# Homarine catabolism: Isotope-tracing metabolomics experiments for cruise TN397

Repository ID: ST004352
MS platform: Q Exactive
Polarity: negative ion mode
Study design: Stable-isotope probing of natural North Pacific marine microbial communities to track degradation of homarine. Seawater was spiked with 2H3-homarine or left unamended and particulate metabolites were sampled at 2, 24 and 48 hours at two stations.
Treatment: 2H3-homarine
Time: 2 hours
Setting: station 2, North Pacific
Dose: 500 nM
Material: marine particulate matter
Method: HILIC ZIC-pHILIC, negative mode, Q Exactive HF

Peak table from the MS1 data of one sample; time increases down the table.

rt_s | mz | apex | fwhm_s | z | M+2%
703 | 173.957 | 3.6e5 | 16 | 1 | -
703 | 174.954 | 2.6e5 | 15 | - | -
703 | 134.960 | 2.3e5 | 26 | - | -
703 | 116.928 | 2.0e5 | 28 | - | -
703 | 96.984 | 2.0e5 | 21 | - | -
703 | 292.892 | 1.6e5 | 7 | - | -
703 | 288.909 | 1.6e5 | 10 | - | -
703 | 155.946 | 1.0e5 | 14 | - | -
703 | 234.922 | 6.3e4 | 11 | - | -
703 | 212.938 | 5.8e4 | 17 | - | -
703 | 157.011 | 5.5e4 | 12 | - | -
703 | 311.902 | 5.4e4 | 4 | - | -
704 | 286.912 | 2.9e5 | 12 | - | -
704 | 310.902 | 2.0e5 | 10 | - | -
704 | 156.943 | 8.0e4 | 17 | - | -
704 | 170.996 | 7.2e4 | 42 | - | -
704 | 137.046 | 6.4e4 | 40 | - | -
704 | 205.073 | 4.7e4 | 11 | - | -
704 | 136.957 | 4.7e4 | 15 | - | -
704 | 134.046 | 4.3e4 | 9 | - | -
705 | 346.056 | 3.5e5 | 22 | 1 | -
705 | 130.956 | 9.3e4 | 20 | - | -
705 | 233.924 | 6.3e4 | 11 | - | -
705 | 287.912 | 5.1e4 | 5 | - | -
705 | 148.062 | 4.8e4 | 8 | - | -
705 | 132.953 | 4.5e4 | 10 | - | -
706 | 194.905 | 1.8e5 | 21 | - | -
706 | 137.940 | 1.7e5 | 40 | - | -
706 | 209.934 | 1.5e5 | 11 | - | -
707 | 135.944 | 4.0e5 | 47 | - | -
707 | 88.003 | 1.1e5 | 109 | - | -
707 | 129.030 | 7.4e4 | 45 | - | -
707 | 61.037 | 7.0e4 | 8 | - | -
707 | 203.093 | 6.3e4 | 20 | - | -
707 | 61.010 | 5.8e4 | 8 | - | -
707 | 94.962 | 4.6e4 | 8 | - | -
708 | 164.071 | 6.2e4 | 16 | - | -
708 | 191.093 | 5.7e4 | 14 | - | -
708 | 113.023 | 5.7e4 | 10 | - | -
709 | 93.020 | 5.4e4 | 21 | - | -
709 | 95.028 | 4.4e4 | 10 | - | -
710 | 158.035 | 5.8e4 | 9 | - | -
710 | 196.062 | 5.4e4 | 14 | - | -
711 | 211.037 | 4.9e5 | 11 | - | -
711 | 188.056 | 3.3e5 | 16 | - | -
711 | 214.080 | 7.7e4 | 38 | - | -
711 | 259.041 | 5.8e4 | 10 | - | -
711 | 119.035 | 4.4e4 | 9 | - | -
713 | 61.017 | 5.2e5 | 4 | - | -
713 | 204.089 | 5.4e4 | 23 | - | -
713 | 121.059 | 4.6e4 | 11 | - | -
714 | 237.124 | 1.0e5 | 53 | - | -
714 | 151.051 | 6.1e4 | 11 | - | -
714 | 79.029 | 5.7e4 | 36 | - | -
715 | 61.036 | 1.2e5 | 28 | - | -
716 | 107.037 | 7.0e4 | 11 | - | -
717 | 107.043 | 3.5e5 | 41 | - | -
717 | 193.073 | 6.8e4 | 40 | - | -
717 | 126.030 | 5.1e4 | 18 | - | -
717 | 243.100 | 4.7e4 | 12 | - | -
717 | 99.008 | 4.6e4 | 14 | - | -
718 | 147.029 | 1.1e5 | 29 | - | -
718 | 228.089 | 6.3e4 | 103 | - | -
718 | 244.017 | 4.6e4 | 7 | - | -
718 | 203.992 | 4.5e4 | 17 | - | -
718 | 74.024 | 5.8e5 | 15 | - | -
718 | 315.069 | 2.7e5 | 14 | - | -
718 | 200.057 | 1.0e5 | 17 | - | -
718 | 202.003 | 1.0e5 | 17 | - | -
718 | 115.014 | 6.9e4 | 16 | - | -
718 | 208.083 | 6.1e4 | 12 | - | -
718 | 93.000 | 5.3e4 | 11 | - | -
719 | 320.011 | 2.8e5 | 15 | - | -
719 | 107.024 | 2.7e5 | 36 | - | -
719 | 255.233 | 1.6e5 | 153 | - | -
719 | 315.081 | 9.3e4 | 15 | - | -
719 | 150.030 | 7.8e4 | 38 | - | -
719 | 188.094 | 5.0e4 | 7 | - | -
720 | 186.025 | 4.6e5 | 18 | 1 | -
720 | 111.019 | 2.1e5 | 50 | - | -
720 | 181.014 | 1.6e5 | 14 | - | -
720 | 147.042 | 9.7e4 | 13 | - | -
720 | 95.060 | 5.5e4 | 49 | - | -
720 | 132.019 | 4.8e4 | 10 | - | -
720 | 169.051 | 4.7e4 | 9 | - | -
721 | 63.999 | 9.3e4 | 88 | - | -
721 | 139.050 | 8.3e4 | 5 | - | -
721 | 71.013 | 8.3e4 | 24 | - | -
721 | 158.072 | 6.9e4 | 33 | - | -
721 | 129.018 | 6.7e4 | 29 | - | -
721 | 116.034 | 6.1e4 | 67 | - | -
722 | 61.006 | 8.2e4 | 7 | - | -
722 | 115.029 | 7.8e4 | 20 | - | -
722 | 293.100 | 7.5e4 | 7 | - | -
722 | 174.067 | 7.2e4 | 12 | - | -
722 | 337.051 | 4.8e4 | 16 | - | -
723 | 168.027 | 2.0e5 | 20 | - | -
723 | 194.997 | 1.6e5 | 14 | - | -
723 | 61.004 | 1.4e5 | 32 | - | -
723 | 188.023 | 8.7e4 | 21 | - | -
723 | 101.035 | 8.2e4 | 20 | - | -
723 | 316.071 | 7.9e4 | 8 | - | -
723 | 146.078 | 4.4e4 | 5 | - | -
724 | 272.055 | 1.2e5 | 9 | - | -
724 | 225.089 | 7.7e4 | 7 | - | -
724 | 157.011 | 6.0e4 | 24 | - | -
724 | 167.057 | 5.3e4 | 21 | - | -
724 | 85.040 | 5.2e4 | 16 | - | -
725 | 61.998 | 1.2e5 | 50 | - | -
726 | 87.044 | 2.8e5 | 115 | - | -
726 | 110.024 | 8.5e4 | 40 | - | -
726 | 91.039 | 6.3e4 | 61 | - | -
726 | 119.048 | 4.3e4 | 9 | - | -
727 | 217.083 | 1.0e5 | 14 | - | -
728 | 61.036 | 1.3e5 | 12 | - | -
728 | 130.956 | 4.4e4 | 16 | - | -
728 | 61.115 | 2.2e5 | 20 | - | -
729 | 61.017 | 4.2e5 | 10 | - | -
729 | 61.002 | 2.6e5 | 8 | - | -
729 | 341.109 | 2.3e5 | 11 | - | -
729 | 215.010 | 4.9e4 | 6 | - | -
731 | 116.928 | 1.8e5 | 103 | - | -
731 | 119.060 | 9.8e4 | 29 | - | -
731 | 183.067 | 8.2e4 | 32 | - | -
731 | 93.045 | 6.3e4 | 18 | - | -
731 | 154.061 | 6.2e4 | 30 | - | -
731 | 61.024 | 4.8e4 | 15 | - | -
732 | 104.024 | 1.0e5 | 11 | - | -
732 | 213.073 | 7.9e4 | 12 | - | -
732 | 61.037 | 7.3e4 | 10 | - | -
732 | 286.912 | 5.9e4 | 15 | - | -
732 | 339.025 | 5.9e4 | 11 | - | -
732 | 115.006 | 5.1e4 | 36 | - | -
733 | 81.045 | 5.8e5 | 89 | - | -
733 | 82.029 | 5.5e5 | 50 | - | -
733 | 123.055 | 4.6e5 | 77 | - | -
733 | 163.062 | 4.5e5 | 88 | - | -
733 | 66.009 | 4.2e5 | 10 | - | -
733 | 110.035 | 3.8e5 | 49 | - | -
733 | 150.066 | 3.7e5 | 38 | - | -
733 | 86.024 | 3.7e5 | 191 | - | -
733 | 65.997 | 2.9e5 | 36 | - | -
733 | 97.040 | 2.9e5 | 158 | - | -
733 | 162.067 | 2.2e5 | 17 | - | -
733 | 69.008 | 2.1e5 | 64 | - | -
733 | 76.003 | 2.0e5 | 5 | - | -
733 | 137.035 | 1.5e5 | 18 | - | -
733 | 134.071 | 1.3e5 | 16 | - | -
733 | 146.035 | 1.3e5 | 18 | - | -
733 | 110.043 | 1.1e5 | 14 | - | -
733 | 73.016 | 1.0e5 | 31 | - | -
733 | 120.019 | 9.5e4 | 51 | - | -
733 | 112.039 | 9.1e4 | 10 | - | -
733 | 165.077 | 8.8e4 | 11 | - | -
733 | 61.027 | 8.4e4 | 23 | - | -
733 | 142.040 | 7.3e4 | 61 | - | -
733 | 201.078 | 7.1e4 | 18 | - | -
733 | 209.934 | 7.1e4 | 12 | - | -
733 | 164.082 | 6.8e4 | 57 | - | -
733 | 158.035 | 6.1e4 | 14 | - | -
733 | 132.019 | 6.1e4 | 13 | - | -
733 | 84.044 | 5.8e4 | 8 | - | -
733 | 134.054 | 5.7e4 | 9 | - | -
733 | 176.082 | 5.4e4 | 18 | - | -
733 | 377.086 | 5.1e4 | 10 | - | -
733 | 180.077 | 4.6e4 | 13 | - | -
733 | 121.059 | 4.4e4 | 21 | - | -
734 | 158.046 | 8.4e4 | 53 | - | -
734 | 61.005 | 7.9e4 | 10 | - | -
734 | 191.093 | 7.5e4 | 22 | - | -
734 | 94.040 | 6.3e4 | 12 | - | -
735 | 210.931 | 1.5e5 | 10 | - | -
735 | 174.040 | 6.0e4 | 19 | - | -
736 | 96.959 | 3.3e5 | 4 | - | -
736 | 80.916 | 3.1e5 | 5 | - | -
736 | 175.062 | 2.6e5 | 19 | - | -
736 | 78.918 | 2.2e5 | 6 | - | -
736 | 84.019 | 1.9e5 | 12 | - | -
736 | 135.067 | 1.6e5 | 14 | - | -
736 | 134.894 | 1.4e5 | 4 | - | -
736 | 179.057 | 1.2e5 | 5 | - | -
736 | 200.094 | 9.5e4 | 29 | - | -
736 | 151.062 | 9.4e4 | 22 | - | -
736 | 178.062 | 9.2e4 | 13 | - | -
736 | 230.105 | 7.2e4 | 25 | - | -
736 | 112.014 | 6.7e4 | 21 | - | -
736 | 255.100 | 4.8e4 | 6 | - | -
736 | 239.106 | 4.7e4 | 19 | - | -
736 | 80.024 | 4.7e4 | 10 | - | -
736 | 109.051 | 4.4e4 | 7 | - | -
737 | 120.056 | 5.7e5 | 34 | - | -
737 | 136.051 | 5.3e5 | 97 | 1 | -
737 | 105.045 | 5.3e5 | 76 | - | -
737 | 148.051 | 5.2e5 | 93 | - | -
737 | 122.035 | 4.6e5 | 23 | - | -
737 | 133.051 | 4.5e5 | 16 | - | -
737 | 107.043 | 4.2e5 | 32 | - | -
737 | 130.040 | 4.1e5 | 83 | 1 | -
737 | 118.040 | 4.0e5 | 19 | - | -
737 | 134.035 | 4.0e5 | 58 | - | -
737 | 131.035 | 4.0e5 | 16 | - | -
737 | 171.067 | 3.9e5 | 18 | - | -
737 | 157.051 | 3.7e5 | 19 | - | -
737 | 90.009 | 3.1e5 | 19 | - | -
737 | 108.019 | 3.1e5 | 19 | - | -
737 | 159.067 | 3.0e5 | 16 | - | -
737 | 93.008 | 2.6e5 | 25 | - | -
737 | 147.067 | 2.5e5 | 21 | - | -
737 | 144.056 | 1.9e5 | 16 | - | -
737 | 116.024 | 1.7e5 | 16 | - | -
737 | 146.072 | 1.6e5 | 17 | - | -
737 | 172.062 | 1.4e5 | 16 | - | -
737 | 187.062 | 1.4e5 | 12 | - | -
737 | 174.088 | 1.4e5 | 10 | - | -
737 | 119.024 | 1.3e5 | 29 | - | -
737 | 94.029 | 1.3e5 | 62 | - | -
737 | 133.040 | 1.3e5 | 17 | - | -
737 | 152.046 | 1.2e5 | 10 | - | -
737 | 202.073 | 1.1e5 | 19 | - | -
737 | 135.055 | 1.1e5 | 12 | - | -
737 | 161.083 | 9.3e4 | 13 | - | -
737 | 185.083 | 9.2e4 | 21 | - | -
737 | 162.078 | 8.5e4 | 15 | - | -
737 | 156.056 | 8.1e4 | 22 | - | -
737 | 123.019 | 7.9e4 | 18 | - | -
737 | 95.060 | 7.8e4 | 12 | - | -
737 | 225.089 | 7.1e4 | 18 | - | -
737 | 205.073 | 6.3e4 | 15 | - | -
737 | 115.003 | 6.2e4 | 39 | - | -
737 | 151.050 | 5.7e4 | 17 | - | -
738 | 95.024 | 3.7e5 | 126 | - | -
738 | 107.024 | 3.3e5 | 44 | - | -
738 | 99.019 | 2.9e5 | 179 | - | -
738 | 186.078 | 2.4e5 | 30 | - | -
738 | 138.066 | 2.2e5 | 19 | - | -
738 | 198.078 | 1.6e5 | 11 | - | -
738 | 108.056 | 1.4e5 | 17 | - | -
738 | 127.050 | 1.1e5 | 9 | - | -
738 | 166.029 | 6.4e4 | 9 | - | -
738 | 79.029 | 6.3e4 | 16 | - | -
738 | 203.093 | 6.1e4 | 22 | - | -
738 | 126.030 | 6.0e4 | 18 | - | -
738 | 85.040 | 5.9e4 | 15 | - | -
738 | 170.996 | 5.5e4 | 30 | - | -
738 | 196.062 | 5.3e4 | 22 | - | -
739 | 160.061 | 3.2e5 | 12 | - | -
739 | 154.947 | 3.1e5 | 26 | - | -
739 | 131.082 | 1.5e5 | 10 | - | -
739 | 173.957 | 1.2e5 | 24 | - | -
739 | 232.925 | 8.3e4 | 14 | - | -
739 | 159.029 | 7.8e4 | 39 | - | -
739 | 152.970 | 5.8e4 | 18 | - | -
739 | 199.073 | 5.0e4 | 7 | - | -
739 | 235.953 | 5.7e4 | 32 | - | -
740 | 174.954 | 7.8e4 | 22 | - | -
740 | 257.939 | 5.4e4 | 11 | - | -
741 | 182.058 | 7.5e4 | 14 | - | -
742 | 187.024 | 4.4e4 | 10 | - | -
743 | 78.958 | 8.7e4 | 21 | - | -
744 | 172.010 | 1.2e5 | 12 | - | -
745 | 61.017 | 5.1e5 | 6 | - | -
745 | 88.039 | 2.7e5 | 12 | - | -
745 | 244.059 | 1.1e5 | 17 | - | -
745 | 82.960 | 5.1e4 | 41 | - | -
746 | 154.011 | 4.9e4 | 10 | - | -
746 | 68.024 | 4.8e4 | 17 | - | -
747 | 61.043 | 4.7e4 | 28 | - | -
748 | 61.010 | 5.3e4 | 30 | - | -
748 | 157.011 | 5.2e4 | 18 | - | -
749 | 215.009 | 4.6e4 | 47 | - | -
750 | 61.036 | 9.0e4 | 36 | - | -
750 | 61.037 | 6.3e4 | 6 | - | -
750 | 93.020 | 4.5e4 | 30 | - | -
751 | 169.051 | 5.5e4 | 26 | - | -
751 | 137.054 | 5.3e4 | 5 | - | -
751 | 167.057 | 4.8e4 | 6 | - | -
753 | 114.019 | 1.7e5 | 95 | - | -
753 | 84.044 | 5.7e4 | 22 | - | -
753 | 213.089 | 4.8e4 | 12 | - | -
753 | 205.073 | 4.5e4 | 8 | - | -
755 | 306.050 | 7.2e4 | 14 | - | -
755 | 149.054 | 4.4e4 | 13 | - | -
756 | 61.017 | 4.6e5 | 7 | - | -
756 | 126.030 | 4.6e4 | 13 | - | -
757 | 61.002 | 1.8e5 | 5 | - | -
758 | 122.035 | 3.9e5 | 12 | - | -
758 | 125.035 | 2.1e5 | 63 | - | -
758 | 61.004 | 1.1e5 | 19 | - | -
758 | 188.057 | 7.0e4 | 69 | - | -
758 | 115.050 | 5.5e4 | 24 | - | -
758 | 80.024 | 5.2e4 | 15 | - | -
759 | 165.019 | 1.6e5 | 13 | - | -
759 | 134.046 | 6.1e4 | 20 | - | -
759 | 85.040 | 6.0e4 | 23 | - | -
759 | 113.023 | 4.7e4 | 8 | - | -
762 | 214.081 | 7.9e4 | 34 | - | -
762 | 61.027 | 7.5e4 | 28 | - | -
762 | 61.037 | 6.1e4 | 21 | - | -
763 | 129.055 | 6.0e4 | 13 | - | -
765 | 160.051 | 1.4e5 | 4 | - | -
765 | 129.018 | 1.1e5 | 16 | - | -
765 | 176.057 | 4.9e4 | 7 | - | -
766 | 61.001 | 2.7e5 | 7 | - | -
766 | 100.985 | 1.1e5 | 211 | - | -
766 | 193.072 | 8.1e4 | 13 | - | -
767 | 171.006 | 2.4e5 | 18 | - | -
767 | 61.005 | 9.3e4 | 9 | - | -
767 | 61.007 | 5.2e4 | 8 | - | -
768 | 148.033 | 5.4e4 | 5 | - | -
770 | 99.008 | 9.3e4 | 12 | - | -
770 | 147.029 | 5.4e5 | 20 | - | -
770 | 73.028 | 3.6e5 | 20 | - | -
770 | 606.075 | 7.4e4 | 11 | - | -
770 | 142.040 | 6.5e4 | 42 | - | -
770 | 154.061 | 5.9e4 | 34 | - | -
770 | 155.036 | 4.7e4 | 53 | - | -
771 | 61.003 | 9.7e4 | 19 | - | -
771 | 205.073 | 4.5e4 | 21 | - | -
773 | 211.073 | 4.5e4 | 16 | - | -
774 | 176.082 | 5.4e4 | 71 | - | -
774 | 135.019 | 5.4e4 | 29 | - | -
775 | 167.997 | 1.2e5 | 11 | - | -
775 | 61.037 | 5.0e4 | 5 | - | -
775 | 134.894 | 4.5e4 | 12 | - | -
776 | 178.062 | 6.5e4 | 31 | - | -
777 | 101.023 | 2.0e5 | 10 | - | -
777 | 143.035 | 5.4e4 | 29 | - | -
778 | 275.125 | 9.7e4 | 12 | - | -
779 | 145.013 | 5.8e5 | 11 | 1 | -
779 | 122.035 | 4.3e5 | 28 | - | -
779 | 121.040 | 2.2e5 | 32 | - | -
779 | 177.078 | 2.0e5 | 27 | - | -
779 | 67.029 | 1.7e5 | 54 | - | -
779 | 139.050 | 1.0e5 | 36 | - | -
779 | 166.062 | 9.6e4 | 57 | - | -
779 | 164.046 | 9.1e4 | 19 | - | -
779 | 201.078 | 8.1e4 | 67 | - | -
779 | 137.054 | 4.8e4 | 30 | - | -
779 | 165.041 | 4.4e4 | 24 | - | -
780 | 124.051 | 3.2e5 | 164 | - | -
780 | 101.023 | 2.7e5 | 6 | - | -
780 | 323.029 | 1.5e5 | 15 | - | -
780 | 190.073 | 9.4e4 | 44 | - | -
780 | 213.089 | 6.1e4 | 45 | - | -
780 | 93.045 | 5.8e4 | 63 | - | -
780 | 204.089 | 5.5e4 | 16 | - | -
781 | 164.065 | 4.9e4 | 13 | - | -
783 | 276.989 | 7.0e4 | 8 | - | -
783 | 188.094 | 4.8e4 | 34 | - | -
783 | 61.043 | 4.6e4 | 19 | - | -
783 | 108.032 | 4.5e4 | 35 | - | -
784 | 149.054 | 4.9e4 | 55 | - | -
785 | 177.040 | 4.0e5 | 12 | - | -
785 | 159.029 | 1.1e5 | 10 | - | -
785 | 92.032 | 8.4e4 | 33 | - | -
785 | 61.036 | 5.9e4 | 4 | - | -
785 | 203.093 | 5.5e4 | 14 | - | -
786 | 415.146 | 8.7e4 | 12 | - | -
786 | 107.037 | 7.5e4 | 44 | - | -
787 | 81.045 | 4.9e5 | 14 | - | -
787 | 82.029 | 4.8e5 | 26 | - | -
787 | 131.035 | 4.5e5 | 46 | - | -
787 | 107.043 | 3.8e5 | 49 | 1 | -
787 | 123.055 | 3.6e5 | 49 | - | -
787 | 111.055 | 3.3e5 | 128 | - | -
787 | 107.024 | 2.9e5 | 55 | - | -
787 | 133.059 | 1.0e5 | 19 | - | -
787 | 96.008 | 9.7e4 | 121 | - | -
787 | 94.004 | 9.0e4 | 10 | - | -
787 | 79.029 | 6.2e4 | 37 | - | -
787 | 200.057 | 4.6e4 | 26 | - | -
788 | 105.045 | 5.1e5 | 41 | - | -
788 | 149.046 | 2.2e5 | 38 | - | -
788 | 108.039 | 1.1e5 | 22 | - | -
788 | 210.078 | 8.1e4 | 38 | - | -
788 | 148.062 | 5.6e4 | 32 | - | -
788 | 119.035 | 5.3e4 | 52 | - | -
788 | 196.062 | 5.0e4 | 30 | - | -
788 | 121.059 | 4.8e4 | 17 | - | -
788 | 93.020 | 4.7e4 | 17 | - | -
789 | 101.060 | 2.0e5 | 216 | - | -
790 | 61.027 | 8.0e4 | 33 | - | -
790 | 61.009 | 4.4e4 | 7 | - | -
790 | 112.014 | 4.4e4 | 22 | - | -
791 | 100.039 | 1.1e5 | 162 | - | -
791 | 115.029 | 6.6e4 | 30 | - | -
791 | 158.035 | 4.6e4 | 21 | - | -
795 | 61.027 | 8.0e4 | 7 | - | -
795 | 81.045 | 4.1e5 | 6 | - | -
795 | 80.024 | 4.7e4 | 9 | - | -
796 | 133.013 | 4.4e5 | 5 | - | -
797 | 61.004 | 1.1e5 | 16 | - | -
797 | 61.009 | 5.5e4 | 5 | - | -
798 | 158.072 | 5.8e4 | 15 | - | -
798 | 203.093 | 5.5e4 | 33 | - | -
798 | 346.056 | 4.9e4 | 26 | - | -
799 | 122.035 | 3.6e5 | 4 | - | -
799 | 117.045 | 6.5e4 | 22 | - | -
800 | 81.045 | 4.3e5 | 8 | - | -
800 | 189.078 | 1.8e5 | 56 | - | -
